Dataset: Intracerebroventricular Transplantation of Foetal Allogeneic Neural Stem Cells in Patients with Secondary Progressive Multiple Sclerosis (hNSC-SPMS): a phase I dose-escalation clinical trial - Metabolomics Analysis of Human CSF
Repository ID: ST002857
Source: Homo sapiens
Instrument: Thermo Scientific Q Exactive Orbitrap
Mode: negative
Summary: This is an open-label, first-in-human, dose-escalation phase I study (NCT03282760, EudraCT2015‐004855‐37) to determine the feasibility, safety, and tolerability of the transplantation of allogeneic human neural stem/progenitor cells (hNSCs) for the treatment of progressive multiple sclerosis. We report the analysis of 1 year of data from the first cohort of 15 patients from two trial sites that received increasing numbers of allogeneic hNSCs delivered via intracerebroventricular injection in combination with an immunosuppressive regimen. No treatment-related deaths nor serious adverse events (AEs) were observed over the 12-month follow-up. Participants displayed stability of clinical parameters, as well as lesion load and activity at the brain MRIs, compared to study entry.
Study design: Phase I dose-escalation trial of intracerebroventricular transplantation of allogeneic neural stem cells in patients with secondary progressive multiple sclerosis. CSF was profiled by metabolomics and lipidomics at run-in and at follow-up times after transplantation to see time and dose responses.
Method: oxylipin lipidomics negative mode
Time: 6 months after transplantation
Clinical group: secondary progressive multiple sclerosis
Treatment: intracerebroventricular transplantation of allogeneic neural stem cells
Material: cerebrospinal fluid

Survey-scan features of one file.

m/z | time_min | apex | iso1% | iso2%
222.933 | 4.90 | 3.2e4 | - | -
158.892 | 4.90 | 2.3e4 | - | -
597.081 | 4.91 | 1.5e5 | 54 | 43
160.892 | 4.91 | 3.8e4 | - | -
566.347 | 4.92 | 5.5e4 | 29 | -
369.301 | 4.92 | 4.9e4 | 27 | -
467.124 | 4.92 | 4.7e4 | 43 | -
199.133 | 4.92 | 3.8e4 | - | -
405.193 | 4.93 | 2.1e4 | - | -
337.206 | 4.93 | 2.1e5 | 15 | -
223.375 | 4.93 | 1.5e5 | - | -
165.261 | 4.93 | 7.6e4 | - | -
164.818 | 4.93 | 5.9e4 | - | -
271.228 | 4.93 | 4.9e4 | - | -
149.198 | 4.93 | 3.7e4 | - | -
509.100 | 4.94 | 2.7e5 | 38 | 23
499.072 | 4.94 | 2.5e5 | 39 | 51
419.051 | 4.94 | 1.8e5 | 30 | 19
343.053 | 4.94 | 1.5e5 | 24 | 13
441.033 | 4.94 | 1.4e5 | 34 | 21
228.966 | 4.94 | 1.0e5 | - | -
523.062 | 4.94 | 5.8e4 | - | -
608.318 | 4.94 | 5.4e4 | 35 | -
480.309 | 4.94 | 5.1e4 | 29 | -
302.005 | 4.94 | 4.6e4 | - | -
491.090 | 4.94 | 4.2e4 | - | -
530.302 | 4.94 | 3.8e4 | - | -
347.011 | 4.94 | 3.8e4 | - | -
303.002 | 4.94 | 3.5e4 | - | -
389.094 | 4.94 | 3.2e4 | - | -
503.067 | 4.94 | 2.8e4 | - | -
133.040 | 4.94 | 2.4e4 | - | -
301.006 | 4.95 | 2.7e5 | - | -
645.066 | 4.95 | 1.8e5 | 56 | 37
553.127 | 4.95 | 1.0e5 | 39 | 25
347.244 | 4.95 | 9.9e4 | 25 | -
509.008 | 4.95 | 7.3e4 | 38 | 19
377.038 | 4.95 | 5.8e4 | - | -
635.037 | 4.95 | 5.7e4 | 56 | 74
271.013 | 4.95 | 5.3e4 | - | -
